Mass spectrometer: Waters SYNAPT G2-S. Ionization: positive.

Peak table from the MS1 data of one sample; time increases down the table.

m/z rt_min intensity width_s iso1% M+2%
402.876 1.64 6.0e2 7 - -
191.991 1.64 5.5e2 27 - -
456.874 1.64 5.0e2 5 - -
311.881 1.64 4.0e2 40 - -
212.920 1.64 3.7e2 18 - -
324.880 1.64 2.3e2 13 - -
390.898 1.64 2.2e2 9 - -
133.086 1.66 4.7e2 8 - -
356.882 1.66 3.9e2 17 - -
226.951 1.66 3.5e2 5 - -
223.003 1.66 2.9e2 21 - -
415.854 1.66 2.9e2 14 - -
134.040 1.66 2.9e2 8 - -
224.928 1.66 2.2e2 9 - -
177.009 1.66 2.1e2 9 - -
250.929 1.66 1.9e2 8 - -
296.954 1.68 5.9e2 17 - -
328.877 1.68 4.5e2 11 - -
398.899 1.68 4.4e2 17 - -
136.985 1.68 4.2e2 40 - -
499.830 1.68 3.9e2 10 - -
388.897 1.68 2.3e2 7 - -
236.925 1.68 2.2e2 14 - -
379.899 1.69 5.6e2 23 - -
346.903 1.69 4.1e2 65 - -
228.970 1.69 3.1e2 16 - -
344.939 1.69 2.9e2 9 - -
575.817 1.69 2.7e2 9 - -
198.984 1.69 2.6e2 9 - -
300.981 1.69 2.6e2 20 - -
400.891 1.69 2.0e2 14 - -
594.838 1.69 1.9e2 8 - -
268.920 1.72 6.1e2 12 - -
254.947 1.72 5.2e2 8 - -
296.916 1.72 3.9e2 31 - -
515.843 1.72 3.6e2 14 - -
163.995 1.72 3.3e2 9 - -
258.925 1.72 3.0e2 17 - -
233.061 1.72 3.0e2 18 - -
266.919 1.72 2.8e2 10 - -
